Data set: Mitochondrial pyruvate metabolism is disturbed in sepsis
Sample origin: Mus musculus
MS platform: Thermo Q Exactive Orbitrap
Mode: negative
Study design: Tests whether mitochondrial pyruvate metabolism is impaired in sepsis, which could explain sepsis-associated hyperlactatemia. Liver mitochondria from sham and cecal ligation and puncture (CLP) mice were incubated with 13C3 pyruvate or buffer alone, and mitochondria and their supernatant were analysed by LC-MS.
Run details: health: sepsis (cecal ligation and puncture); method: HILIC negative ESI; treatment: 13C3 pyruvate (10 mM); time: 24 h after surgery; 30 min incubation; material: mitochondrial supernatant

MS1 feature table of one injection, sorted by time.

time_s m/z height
181 141.017 8.2e6
182 116.929 9.3e6
182 115.921 4.8e6
183 141.017 9.3e6
187 155.002 3.3e6
187 119.035 1.9e6
195 116.929 9.1e6
195 115.921 4.7e6
195 210.999 3.0e5
198 119.035 1.6e6
199 141.017 9.1e6
200 119.035 1.7e6
201 141.017 9.4e6
209 141.017 9.9e6
209 119.035 1.8e6
210 116.929 9.6e6
212 119.035 1.5e6
213 141.017 7.6e6
215 119.035 1.5e6
217 141.017 9.1e6
219 155.002 3.3e6
221 141.017 9.9e6
224 116.929 9.1e6
224 208.064 4.7e6
224 115.921 4.3e6
224 119.035 1.5e6
231 119.035 1.5e6
231 116.929 8.6e6
238 116.929 9.5e6
238 115.921 4.2e6
238 119.035 1.6e6
242 116.929 9.7e6
246 119.035 2.0e6
258 119.035 1.6e6
259 99.009 8.8e5
261 119.035 1.7e6
263 116.929 8.8e6
285 119.035 1.8e6
285 79.957 3.4e5
291 119.035 2.0e6
291 79.957 6.6e5
296 209.062 4.3e5
297 385.023 7.1e5
298 307.989 1.2e6
298 208.059 8.9e5
298 209.064 8.6e5
298 439.118 5.1e5
299 208.058 4.6e5
299 211.064 4.3e5
301 417.136 1.1e6
301 384.025 8.3e5
302 290.067 2.6e6
302 79.957 1.5e6
302 276.051 6.1e5
302 304.051 3.9e5
304 386.021 3.4e5
305 208.069 5.8e5
305 382.028 3.6e5
308 208.070 8.2e5
309 208.071 3.1e5
310 113.024 1.7e6
310 119.035 1.7e6
310 208.070 6.7e5
311 79.957 1.1e6
316 119.035 2.0e6
316 113.024 1.7e6
322 113.024 1.7e6
326 113.024 1.6e6
326 208.060 4.6e5
332 115.921 3.3e6
346 113.024 1.8e6
355 115.921 3.2e6
357 194.906 8.4e5
369 156.103 5.2e6
369 202.987 9.4e5
375 335.077 1.0e6
375 334.079 5.8e5
375 158.119 8.6e6
375 240.121 7.1e5
377 115.921 3.3e6
378 113.024 1.7e6
380 304.957 3.9e5
381 369.923 4.2e5
383 176.950 4.0e5
385 257.924 6.1e5
385 155.002 6.5e6
385 115.921 3.4e6
386 289.895 3.1e5
387 411.934 6.2e5
389 176.093 3.2e5
390 220.960 1.7e6
390 353.941 8.6e5
390 222.955 6.0e5
390 448.899 5.4e5
392 447.901 5.6e5
393 370.921 4.6e5
399 239.093 6.8e5
399 156.085 1.8e6
399 274.029 9.8e5
399 112.098 9.5e5
